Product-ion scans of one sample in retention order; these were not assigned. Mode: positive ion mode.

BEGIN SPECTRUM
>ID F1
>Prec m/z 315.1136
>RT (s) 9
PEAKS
274.999|11 / 272.929|8 / 270.874|9 / 256.981|8 / 256.845|8
212.997|18 / 210.003|9 / 159.016|7 / 152.974|12 / 149.057|100
END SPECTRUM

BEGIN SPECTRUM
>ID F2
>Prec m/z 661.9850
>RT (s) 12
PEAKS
659.981|100 / 368.872|9 / 320.868|23 / 304.897|10 / 258.896|19
250.865|9 / 248.869|13 / 242.934|8 / 122.921|26 / 112.891|10
END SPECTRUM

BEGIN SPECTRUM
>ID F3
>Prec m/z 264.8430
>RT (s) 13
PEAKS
263.111|13 / 196.863|5 / 154.086|4 / 153.022|9 / 152.020|100
135.973|5 / 123.057|4 / 122.068|10 / 114.888|12 / 112.890|49
END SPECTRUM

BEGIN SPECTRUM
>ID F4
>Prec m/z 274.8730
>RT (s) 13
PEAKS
216.010|42 / 200.906|10 / 200.037|14 / 196.873|9 / 162.107|15
161.099|19 / 160.092|100 / 134.995|10 / 114.890|11 / 96.918|39
END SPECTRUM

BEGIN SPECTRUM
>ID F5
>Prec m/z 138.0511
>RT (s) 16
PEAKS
138.051|100 / 111.005|3 / 105.016|2 / 94.054|3 / 79.011|2
END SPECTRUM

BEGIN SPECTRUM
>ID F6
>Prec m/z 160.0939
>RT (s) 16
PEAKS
160.093|100 / 144.063|2 / 142.080|4 / 141.025|2 / 120.963|3
116.040|2 / 101.054|3 / 98.981|3 / 84.951|2
END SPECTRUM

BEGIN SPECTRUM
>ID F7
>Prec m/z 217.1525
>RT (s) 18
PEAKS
217.151|100 / 194.992|6 / 190.965|5 / 175.109|7 / 158.084|20
130.127|7 / 130.083|7 / 116.090|5 / 105.028|6 / 84.071|7
END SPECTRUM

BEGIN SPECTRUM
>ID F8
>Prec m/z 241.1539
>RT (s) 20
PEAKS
241.153|100 / 225.050|2 / 196.079|6 / 196.047|3 / 180.103|2
180.090|2 / 179.082|6 / 168.087|8 / 159.026|4 / 138.002|3
END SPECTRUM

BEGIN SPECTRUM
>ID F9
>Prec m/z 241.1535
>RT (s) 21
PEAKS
241.152|100 / 211.941|5 / 196.080|14 / 195.953|6 / 195.116|4
182.082|8 / 177.036|5 / 168.098|4 / 159.028|6 / 141.013|9
END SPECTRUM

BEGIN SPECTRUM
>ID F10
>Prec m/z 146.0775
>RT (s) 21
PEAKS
146.078|100 / 140.012|10 / 132.029|9 / 129.017|11 / 119.046|7
97.023|8 / 86.051|11 / 85.023|10 / 84.074|16 / 81.026|8
END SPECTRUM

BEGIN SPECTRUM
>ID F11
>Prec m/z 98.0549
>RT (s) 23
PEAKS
98.055|100 / 91.500|30 / 86.995|31
END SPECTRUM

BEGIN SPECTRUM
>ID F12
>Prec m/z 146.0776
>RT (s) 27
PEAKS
132.025|5 / 131.012|6 / 129.015|4 / 128.066|15 / 127.043|7
104.065|5 / 99.040|3 / 97.983|6 / 87.036|5 / 86.055|100
END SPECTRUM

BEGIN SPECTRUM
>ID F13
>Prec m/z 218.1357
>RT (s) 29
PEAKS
218.138|100 / 197.015|12 / 162.020|9 / 159.062|11 / 157.098|17
136.927|14 / 130.036|13 / 114.048|10 / 112.067|44 / 85.023|21
END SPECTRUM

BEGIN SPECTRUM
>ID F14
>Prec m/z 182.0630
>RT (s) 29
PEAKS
182.066|100 / 167.040|11 / 159.963|7 / 155.052|6 / 150.954|5
141.953|4 / 140.053|5 / 139.962|6 / 122.099|6 / 106.936|5
END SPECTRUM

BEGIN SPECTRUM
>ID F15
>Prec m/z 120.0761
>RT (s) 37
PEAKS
120.077|100 / 93.067|5
END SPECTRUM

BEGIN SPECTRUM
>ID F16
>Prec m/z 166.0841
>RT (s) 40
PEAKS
166.084|52 / 151.095|6 / 148.071|3 / 144.997|4 / 133.009|4
121.075|8 / 120.076|100 / 110.030|3 / 103.055|3 / 84.955|5
END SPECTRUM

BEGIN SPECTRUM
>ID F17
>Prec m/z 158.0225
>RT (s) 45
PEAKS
158.022|100 / 152.981|8 / 141.095|14 / 140.024|7 / 136.924|5
128.950|10 / 118.080|6 / 106.991|13 / 100.070|6 / 98.061|9
END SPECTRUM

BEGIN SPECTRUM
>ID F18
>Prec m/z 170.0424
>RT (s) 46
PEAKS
170.041|52 / 152.031|44 / 141.066|7 / 133.073|6 / 130.958|7
125.984|5 / 125.092|8 / 125.036|10 / 124.035|100 / 95.007|35
END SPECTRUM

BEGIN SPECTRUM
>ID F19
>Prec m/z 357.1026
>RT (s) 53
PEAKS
357.105|21 / 316.984|6 / 295.000|8 / 223.079|17 / 202.042|6
182.073|8 / 181.070|100 / 165.008|6 / 142.934|5 / 113.006|8
END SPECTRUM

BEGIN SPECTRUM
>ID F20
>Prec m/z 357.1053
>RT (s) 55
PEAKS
357.101|15 / 340.910|9 / 339.090|8 / 276.106|10 / 259.085|12
247.065|9 / 223.070|14 / 198.071|8 / 182.069|28 / 181.069|100
END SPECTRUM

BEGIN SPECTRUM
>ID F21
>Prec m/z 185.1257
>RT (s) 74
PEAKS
185.126|100 / 163.109|5 / 143.112|19 / 134.937|4 / 126.088|23
125.102|20 / 125.055|5 / 123.943|4 / 98.055|6 / 84.954|5
END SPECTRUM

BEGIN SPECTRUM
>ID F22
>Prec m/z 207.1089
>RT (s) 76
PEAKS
207.107|100 / 149.060|10
END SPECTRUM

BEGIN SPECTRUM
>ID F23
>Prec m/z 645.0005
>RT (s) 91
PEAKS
645.004|100 / 547.980|16 / 486.936|21 / 472.815|16 / 460.766|17
459.905|33 / 370.917|28 / 359.895|17 / 237.017|18 / 222.901|19
END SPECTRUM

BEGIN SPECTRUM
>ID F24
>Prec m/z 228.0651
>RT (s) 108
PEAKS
217.027|52 / 209.183|100 / 204.975|72 / 200.999|50 / 187.968|57
169.954|75 / 151.037|47 / 150.049|100 / 142.980|72
END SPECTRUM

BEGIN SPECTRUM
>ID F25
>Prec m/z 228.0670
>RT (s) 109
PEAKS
228.068|100 / 216.111|8 / 204.969|27 / 200.929|9 / 199.083|10
198.961|8 / 198.080|8 / 186.958|13 / 176.014|9 / 83.016|9
END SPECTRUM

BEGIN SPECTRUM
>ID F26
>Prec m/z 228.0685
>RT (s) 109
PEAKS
228.067|100 / 204.946|8 / 186.957|11 / 185.958|8 / 176.976|8
168.078|9 / 163.962|11 / 145.926|10 / 139.066|8 / 116.069|8
END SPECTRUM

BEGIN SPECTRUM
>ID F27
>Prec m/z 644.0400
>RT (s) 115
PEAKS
641.584|58 / 610.525|100 / 606.034|92 / 541.814|50 / 529.873|56
484.979|50 / 469.474|78 / 448.790|64 / 420.729|72 / 350.079|69
END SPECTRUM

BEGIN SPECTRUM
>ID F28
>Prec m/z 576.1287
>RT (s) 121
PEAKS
416.087|12 / 415.083|100 / 397.075|16 / 353.081|10 / 337.114|10
254.033|11 / 253.967|10 / 218.009|16 / 210.033|10 / 180.065|10
END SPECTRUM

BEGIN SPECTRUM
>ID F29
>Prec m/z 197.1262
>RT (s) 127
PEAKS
197.127|100 / 169.985|8 / 169.132|11 / 158.001|6 / 154.933|6
154.069|7 / 136.927|8 / 133.024|7 / 126.089|7 / 105.028|7
END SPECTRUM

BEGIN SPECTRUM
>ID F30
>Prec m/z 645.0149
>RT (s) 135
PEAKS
645.015|100 / 642.003|29 / 547.409|44 / 427.900|31 / 411.939|26
394.132|29 / 338.078|26 / 337.099|61 / 144.053|29 / 83.016|32
END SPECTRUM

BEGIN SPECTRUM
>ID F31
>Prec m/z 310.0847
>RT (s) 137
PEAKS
310.087|31 / 272.942|6 / 269.122|8 / 244.977|6 / 182.042|21
181.042|100 / 180.025|5 / 165.982|5 / 135.043|5 / 130.046|43
END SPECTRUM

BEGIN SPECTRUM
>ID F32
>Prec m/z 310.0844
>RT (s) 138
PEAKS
310.087|24 / 291.138|5 / 262.989|5 / 243.012|5 / 225.019|5
183.037|9 / 182.040|5 / 181.040|100 / 169.025|4 / 130.046|31
END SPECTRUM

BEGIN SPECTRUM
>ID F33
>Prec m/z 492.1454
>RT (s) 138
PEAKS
492.142|100 / 465.063|7 / 454.976|13 / 348.923|7 / 316.157|14
316.113|47 / 313.067|13 / 231.005|12 / 187.070|8 / 182.063|25
END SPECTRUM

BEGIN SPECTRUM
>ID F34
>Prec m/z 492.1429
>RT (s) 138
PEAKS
492.145|100 / 430.911|8 / 367.015|8 / 316.101|26 / 315.715|9
299.142|7 / 283.120|8 / 282.122|8 / 182.058|15 / 150.090|11
END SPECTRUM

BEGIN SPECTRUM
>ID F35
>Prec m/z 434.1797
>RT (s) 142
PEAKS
434.183|100 / 259.146|3 / 259.085|4 / 258.147|13 / 241.138|4
213.120|4 / 201.087|3 / 200.111|5 / 199.108|14 / 162.108|4
END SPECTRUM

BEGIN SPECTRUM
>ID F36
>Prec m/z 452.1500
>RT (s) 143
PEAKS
452.151|100 / 332.133|5 / 331.130|26 / 301.167|10 / 300.165|70
299.158|7 / 286.144|6 / 285.142|32 / 165.095|4 / 152.087|15
END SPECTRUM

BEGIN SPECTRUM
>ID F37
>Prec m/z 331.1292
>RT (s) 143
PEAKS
331.130|100 / 300.171|5 / 299.141|3 / 298.143|7 / 283.119|6
273.159|5 / 258.131|4 / 152.086|5 / 150.091|6 / 149.057|21
END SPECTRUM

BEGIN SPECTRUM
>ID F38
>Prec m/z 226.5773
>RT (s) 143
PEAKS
182.044|34 / 181.038|16 / 168.101|8 / 166.065|100 / 152.989|8
152.089|13 / 151.085|7 / 150.088|15 / 123.029|10 / 122.023|18
END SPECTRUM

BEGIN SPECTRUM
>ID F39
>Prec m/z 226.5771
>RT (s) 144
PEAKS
182.047|15 / 181.038|17 / 168.099|21 / 166.066|100 / 152.084|18
150.087|24 / 123.027|14 / 122.024|12 / 121.014|10 / 120.077|16
END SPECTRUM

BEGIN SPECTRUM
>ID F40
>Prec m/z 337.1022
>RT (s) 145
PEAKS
337.104|100 / 335.073|2 / 281.121|1 / 259.191|2 / 258.182|8
254.953|2 / 241.016|1 / 218.011|1 / 170.065|2 / 103.976|1
END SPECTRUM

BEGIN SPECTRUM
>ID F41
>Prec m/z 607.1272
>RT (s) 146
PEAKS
563.008|7 / 545.008|8 / 523.989|7 / 434.943|7 / 338.137|14
338.102|24 / 337.102|100 / 293.014|15 / 291.065|8 / 271.027|7
END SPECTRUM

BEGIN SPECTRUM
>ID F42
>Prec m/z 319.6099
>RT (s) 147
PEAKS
311.098|21 / 301.170|48 / 300.168|100 / 286.149|20 / 285.142|52
255.124|16 / 210.013|64 / 152.084|39 / 130.047|18 / 84.038|26
END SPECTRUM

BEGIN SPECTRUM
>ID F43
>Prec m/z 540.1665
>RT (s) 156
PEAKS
540.166|100 / 480.991|3 / 302.162|4 / 301.167|12 / 300.163|51
286.147|3 / 285.141|37 / 153.093|5 / 152.083|12 / 149.081|4
END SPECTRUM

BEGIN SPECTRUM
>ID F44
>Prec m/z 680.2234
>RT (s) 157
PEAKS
680.228|100 / 622.005|10 / 461.179|12 / 366.140|13 / 365.130|21
331.131|18 / 300.167|32 / 298.924|10 / 285.140|14 / 151.078|14
END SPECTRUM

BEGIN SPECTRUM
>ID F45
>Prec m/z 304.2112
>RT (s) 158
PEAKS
304.214|100 / 241.090|3 / 235.158|4 / 227.123|4 / 190.870|3
185.046|3 / 177.110|3 / 145.046|10 / 86.025|3 / 85.021|6
END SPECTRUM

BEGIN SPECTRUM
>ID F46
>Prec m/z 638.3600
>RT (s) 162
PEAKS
638.364|54 / 633.009|18 / 576.193|17 / 575.185|100 / 570.360|19
333.146|30 / 331.156|23 / 331.132|32 / 300.178|14 / 285.146|43
END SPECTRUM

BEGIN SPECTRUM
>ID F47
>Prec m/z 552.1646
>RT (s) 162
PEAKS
552.165|100 / 301.166|23 / 300.165|62 / 299.161|6 / 285.177|8
285.141|36 / 270.172|8 / 182.066|7 / 152.087|19 / 83.015|5
END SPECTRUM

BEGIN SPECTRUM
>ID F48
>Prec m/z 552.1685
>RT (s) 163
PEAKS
552.163|100 / 468.520|6 / 381.079|6 / 301.162|7 / 300.166|37
286.144|13 / 285.145|20 / 270.119|9 / 165.093|8 / 152.089|16
END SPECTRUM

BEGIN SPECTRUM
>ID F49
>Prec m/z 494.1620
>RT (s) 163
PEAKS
494.162|77 / 432.151|12 / 365.110|10 / 364.434|9 / 300.165|100
286.142|14 / 285.141|11 / 284.135|14 / 274.052|12 / 152.088|21
END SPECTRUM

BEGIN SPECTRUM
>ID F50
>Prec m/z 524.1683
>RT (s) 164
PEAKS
524.171|100 / 331.126|8 / 329.215|7 / 301.169|13 / 300.169|86
299.158|8 / 285.138|50 / 182.064|8 / 165.092|12 / 152.086|30
END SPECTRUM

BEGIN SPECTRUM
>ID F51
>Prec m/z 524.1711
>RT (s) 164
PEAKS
524.169|100 / 498.751|6 / 366.110|6 / 347.076|7 / 346.077|6
300.366|6 / 300.164|76 / 285.140|49 / 165.094|14 / 152.088|23
END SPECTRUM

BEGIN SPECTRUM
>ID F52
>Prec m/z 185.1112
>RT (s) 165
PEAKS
185.113|100 / 181.945|13 / 163.112|7 / 156.966|7 / 144.991|14
142.153|6 / 140.982|5 / 127.086|7 / 124.030|5 / 90.942|5
END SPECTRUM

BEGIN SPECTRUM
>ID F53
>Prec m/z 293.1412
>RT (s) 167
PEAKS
293.145|100 / 276.121|7 / 266.121|7 / 247.141|6 / 247.020|9
197.082|19 / 169.059|5 / 117.062|6 / 101.055|5 / 85.095|5
END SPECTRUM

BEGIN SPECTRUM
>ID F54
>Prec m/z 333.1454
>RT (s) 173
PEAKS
333.146|100 / 301.170|5 / 300.165|12 / 182.060|30 / 168.095|3
152.086|11 / 151.096|7 / 150.088|16 / 149.057|3 / 120.077|6
END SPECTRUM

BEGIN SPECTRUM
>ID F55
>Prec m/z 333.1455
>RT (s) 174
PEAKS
333.145|100 / 300.165|9 / 183.060|2 / 182.060|26 / 168.098|2
152.086|8 / 151.094|2 / 150.087|9 / 149.056|2 / 120.077|2
END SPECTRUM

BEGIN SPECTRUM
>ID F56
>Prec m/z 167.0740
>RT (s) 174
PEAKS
152.094|6 / 151.096|100 / 150.083|5 / 143.992|5 / 140.034|6
136.071|50 / 125.977|4 / 122.090|4 / 102.966|4 / 84.953|5
END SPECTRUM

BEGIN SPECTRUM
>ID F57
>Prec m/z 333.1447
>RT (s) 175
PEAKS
333.145|100 / 331.129|6 / 300.163|7 / 183.062|4 / 182.061|28
168.101|4 / 152.086|11 / 151.092|5 / 150.088|9 / 149.056|8
END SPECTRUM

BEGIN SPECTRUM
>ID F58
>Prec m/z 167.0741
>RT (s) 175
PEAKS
167.072|16 / 153.105|6 / 152.100|15 / 151.095|85 / 137.075|7
136.072|100 / 125.982|10 / 122.091|6 / 120.068|6 / 84.953|15
END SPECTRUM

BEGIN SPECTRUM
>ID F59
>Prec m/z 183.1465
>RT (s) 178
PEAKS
183.147|51 / 159.962|7 / 157.137|7 / 156.136|100 / 143.084|5
141.953|13 / 140.115|4 / 125.953|3 / 113.962|4 / 81.065|3
END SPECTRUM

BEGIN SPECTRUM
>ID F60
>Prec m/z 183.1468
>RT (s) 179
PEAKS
183.146|52 / 165.038|3 / 163.056|2 / 161.096|11 / 157.104|3
156.136|100 / 153.960|3 / 141.958|4 / 132.975|3 / 114.956|3
END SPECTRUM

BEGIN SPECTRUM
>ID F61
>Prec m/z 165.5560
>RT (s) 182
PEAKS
162.005|20 / 155.047|43 / 152.049|22 / 148.069|100 / 136.940|21
129.051|26 / 126.058|18 / 125.986|19 / 125.055|33 / 84.954|51
END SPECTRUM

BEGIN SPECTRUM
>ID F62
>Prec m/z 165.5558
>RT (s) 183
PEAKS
157.042|100 / 155.051|89 / 147.065|94 / 128.042|74 / 125.053|74
84.956|91
END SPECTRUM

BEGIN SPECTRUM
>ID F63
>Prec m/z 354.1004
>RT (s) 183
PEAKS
354.098|96 / 336.133|5 / 329.212|5 / 275.148|34 / 274.143|100
189.052|19 / 173.065|4 / 123.043|6 / 119.080|4 / 115.046|5
END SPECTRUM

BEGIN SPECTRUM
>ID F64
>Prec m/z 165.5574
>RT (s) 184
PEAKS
125.979|83 / 124.077|80 / 123.110|100 / 105.032|80 / 102.964|67
END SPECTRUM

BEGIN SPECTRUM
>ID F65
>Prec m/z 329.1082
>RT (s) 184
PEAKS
329.105|32 / 296.142|18 / 295.140|100 / 294.134|30 / 289.088|11
254.113|16 / 253.108|40 / 248.055|23 / 239.101|10 / 149.058|21
END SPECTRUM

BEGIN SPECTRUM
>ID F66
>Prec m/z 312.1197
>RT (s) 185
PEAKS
312.120|100 / 310.198|70 / 253.144|10 / 249.056|11 / 222.958|9
205.040|9 / 149.093|10 / 149.056|29 / 93.064|12 / 85.022|21
END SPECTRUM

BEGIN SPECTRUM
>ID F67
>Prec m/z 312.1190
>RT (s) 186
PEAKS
312.119|100 / 310.201|75 / 251.115|9 / 194.993|8 / 191.122|7
149.094|16 / 149.056|28 / 122.101|8 / 86.027|7 / 85.021|32
END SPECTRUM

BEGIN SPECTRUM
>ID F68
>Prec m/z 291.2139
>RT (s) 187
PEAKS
291.212|37 / 249.077|10 / 248.107|10 / 227.115|9 / 212.935|8
201.053|100 / 172.981|9 / 171.034|18 / 141.047|8 / 89.033|8
END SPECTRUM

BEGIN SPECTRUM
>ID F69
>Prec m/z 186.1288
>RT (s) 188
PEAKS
181.123|29 / 181.014|8 / 164.114|8 / 163.112|100 / 162.097|8
160.030|7 / 147.096|9 / 145.103|21 / 143.993|9 / 75.019|15
END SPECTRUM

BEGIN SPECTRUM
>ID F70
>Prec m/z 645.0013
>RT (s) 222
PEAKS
645.001|100 / 578.812|19 / 557.715|21 / 520.838|29 / 517.592|27
447.769|18 / 420.762|18 / 356.843|19 / 158.988|32 / 158.877|19
END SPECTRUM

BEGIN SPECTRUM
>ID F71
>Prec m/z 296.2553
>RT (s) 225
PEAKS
296.256|100 / 254.916|11 / 230.912|9 / 230.126|7 / 177.087|6
136.996|6 / 109.097|6 / 101.055|6 / 99.985|8 / 88.926|7
END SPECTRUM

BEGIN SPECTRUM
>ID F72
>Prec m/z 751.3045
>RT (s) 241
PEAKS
660.044|7 / 511.983|5 / 498.717|5 / 489.921|6 / 439.200|15
438.198|34 / 437.194|100 / 384.770|6 / 198.950|6 / 185.121|7
END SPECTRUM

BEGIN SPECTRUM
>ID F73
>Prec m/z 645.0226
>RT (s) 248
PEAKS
645.017|89 / 584.784|100 / 538.064|55 / 523.835|55 / 456.804|55
445.379|68 / 400.924|55 / 398.015|79 / 197.044|84 / 184.033|71
END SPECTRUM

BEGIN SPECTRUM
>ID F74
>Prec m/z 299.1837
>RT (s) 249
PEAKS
284.308|74 / 283.182|69 / 281.171|60 / 273.872|86 / 258.949|57
256.990|54 / 253.182|94 / 196.978|100 / 152.147|54 / 133.079|80
END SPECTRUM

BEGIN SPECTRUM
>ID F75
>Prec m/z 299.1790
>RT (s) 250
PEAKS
299.182|100 / 284.287|6 / 253.175|6 / 222.880|13 / 178.919|9
END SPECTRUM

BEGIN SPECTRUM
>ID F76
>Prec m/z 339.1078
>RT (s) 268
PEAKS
337.104|100 / 337.056|2 / 296.958|2
END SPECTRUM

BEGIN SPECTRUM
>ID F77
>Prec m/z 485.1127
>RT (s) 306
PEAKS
485.119|100 / 443.235|6 / 424.321|6 / 417.286|11 / 383.002|6
373.230|7 / 357.066|6 / 336.994|5 / 285.158|6 / 217.034|7
END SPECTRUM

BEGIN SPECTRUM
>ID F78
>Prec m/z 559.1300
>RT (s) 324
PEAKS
559.131|100 / 553.398|3 / 494.003|3 / 462.764|3 / 371.066|3
359.207|4 / 357.084|4 / 356.072|5 / 301.073|3 / 299.073|4
END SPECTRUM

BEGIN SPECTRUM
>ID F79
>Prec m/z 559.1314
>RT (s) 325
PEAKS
559.130|100 / 440.801|2 / 374.095|2 / 373.092|9 / 372.094|3
371.103|4 / 358.067|2 / 357.065|3 / 356.071|4 / 224.068|2
END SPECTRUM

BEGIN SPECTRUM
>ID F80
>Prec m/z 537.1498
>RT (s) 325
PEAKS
373.100|11 / 372.098|19 / 371.101|61 / 357.070|28 / 356.073|26
355.070|100 / 300.066|14 / 285.002|13 / 223.063|34 / 207.031|12
END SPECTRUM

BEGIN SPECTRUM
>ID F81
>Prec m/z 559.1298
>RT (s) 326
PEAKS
559.133|100 / 540.965|4 / 515.158|6 / 375.072|5 / 374.106|5
371.121|5 / 357.067|6 / 302.059|3 / 225.057|6 / 116.946|3
END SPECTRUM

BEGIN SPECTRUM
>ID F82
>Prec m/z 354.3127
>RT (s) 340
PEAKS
352.289|10 / 349.318|11 / 332.304|73 / 331.302|100 / 314.296|24
313.296|43 / 244.072|13 / 131.083|19 / 119.069|10 / 95.010|24
END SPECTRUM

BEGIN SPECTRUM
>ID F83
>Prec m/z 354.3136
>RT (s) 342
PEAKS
354.317|44 / 349.306|12 / 332.306|23 / 331.306|100 / 314.296|10
313.284|17 / 131.087|17 / 126.133|9 / 117.068|17 / 103.054|9
END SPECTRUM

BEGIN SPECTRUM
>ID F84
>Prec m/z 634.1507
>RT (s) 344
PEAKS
634.150|100 / 447.113|5 / 375.094|5 / 373.096|5 / 372.105|6
371.097|8 / 357.067|5 / 356.067|6 / 300.072|5 / 225.059|8
END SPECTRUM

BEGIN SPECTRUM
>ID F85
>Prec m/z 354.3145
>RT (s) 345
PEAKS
354.317|35 / 352.230|8 / 332.306|21 / 331.303|100 / 314.297|9
313.294|28 / 295.279|8 / 285.024|9 / 161.094|8 / 76.999|11
END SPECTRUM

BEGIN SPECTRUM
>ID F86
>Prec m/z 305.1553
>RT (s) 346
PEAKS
280.899|88 / 252.908|88 / 245.876|49 / 244.843|61 / 236.891|65
234.895|100 / 218.893|63 / 211.130|53 / 153.946|47 / 133.924|41
END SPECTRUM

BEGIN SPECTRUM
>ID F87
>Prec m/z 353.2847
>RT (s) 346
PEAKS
351.184|14 / 349.313|8 / 332.312|18 / 331.302|100 / 313.290|20
295.277|9 / 147.079|8 / 123.074|6 / 121.064|7 / 99.059|9
END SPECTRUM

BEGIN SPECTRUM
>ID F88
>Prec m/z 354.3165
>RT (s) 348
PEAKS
354.317|43 / 349.313|8 / 332.299|15 / 331.301|100 / 314.292|8
313.288|24 / 295.276|11 / 131.084|16 / 125.073|8 / 76.998|20
END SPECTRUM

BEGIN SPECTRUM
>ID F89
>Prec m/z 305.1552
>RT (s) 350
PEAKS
305.156|100 / 280.901|19 / 264.892|7 / 262.885|11 / 249.012|9
239.113|7 / 219.896|9 / 212.868|6 / 210.906|10 / 191.862|9
END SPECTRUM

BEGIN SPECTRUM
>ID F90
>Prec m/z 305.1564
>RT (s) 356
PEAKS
305.155|100 / 282.921|7 / 280.899|25 / 262.954|5 / 262.888|18
252.904|8 / 232.875|8 / 207.878|10 / 133.096|5 / 117.052|6
END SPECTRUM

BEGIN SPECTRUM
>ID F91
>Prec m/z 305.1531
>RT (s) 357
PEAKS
305.156|100 / 303.106|5 / 280.894|34 / 263.161|5 / 262.892|9
254.899|5 / 243.167|5 / 234.891|15 / 221.110|7 / 123.078|5
END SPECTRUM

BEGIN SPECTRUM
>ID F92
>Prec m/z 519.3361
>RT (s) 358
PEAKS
517.305|12 / 481.293|11 / 460.300|22 / 459.301|100 / 404.235|16
403.239|71 / 348.178|18 / 347.177|90 / 291.108|21 / 235.049|28
END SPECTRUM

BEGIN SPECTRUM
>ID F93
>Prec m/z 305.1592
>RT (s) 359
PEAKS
305.156|100 / 282.898|12 / 270.908|6 / 262.826|5 / 245.081|5
235.894|7 / 234.893|5 / 232.874|5 / 220.897|6 / 165.056|6
END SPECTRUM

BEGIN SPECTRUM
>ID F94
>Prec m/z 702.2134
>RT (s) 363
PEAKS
445.119|42 / 430.090|21 / 429.089|51 / 373.101|23 / 372.102|52
371.100|100 / 355.066|69 / 299.063|23 / 297.081|24 / 223.062|33
END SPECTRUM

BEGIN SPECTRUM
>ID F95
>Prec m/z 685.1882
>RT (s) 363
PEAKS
447.127|25 / 445.125|49 / 430.089|36 / 429.079|33 / 372.103|24
371.097|100 / 359.028|35 / 356.066|35 / 355.070|67 / 223.064|41
END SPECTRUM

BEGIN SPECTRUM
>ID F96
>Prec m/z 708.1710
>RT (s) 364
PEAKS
708.172|100 / 433.070|7 / 374.106|13 / 373.101|14 / 372.103|10
371.096|6 / 357.067|8 / 356.061|9 / 297.077|6 / 224.061|9
END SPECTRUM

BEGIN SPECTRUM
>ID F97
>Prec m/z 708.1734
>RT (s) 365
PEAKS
708.168|100 / 445.048|10 / 365.023|10 / 358.064|18 / 357.068|17
299.071|13 / 241.099|15 / 184.074|9 / 150.047|11 / 136.044|10
END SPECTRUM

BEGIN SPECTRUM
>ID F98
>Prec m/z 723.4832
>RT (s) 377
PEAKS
685.440|37 / 664.458|84 / 663.452|100 / 608.390|21 / 607.384|31
552.329|18 / 551.369|13 / 551.325|26 / 495.261|17 / 361.270|16
END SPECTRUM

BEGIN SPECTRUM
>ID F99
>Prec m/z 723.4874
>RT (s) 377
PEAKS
686.432|6 / 685.435|34 / 664.458|59 / 663.456|100 / 608.395|20
607.388|35 / 552.332|10 / 551.326|24 / 495.268|16 / 439.212|8
END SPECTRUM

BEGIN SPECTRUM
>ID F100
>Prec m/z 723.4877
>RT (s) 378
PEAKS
685.436|34 / 665.467|12 / 664.456|56 / 663.454|100 / 608.402|17
607.389|37 / 552.328|12 / 551.332|22 / 495.272|14 / 439.202|9
END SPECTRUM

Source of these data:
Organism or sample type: Homo sapiens
MS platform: maXis
This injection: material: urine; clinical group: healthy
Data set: DrugMetabolism
Repository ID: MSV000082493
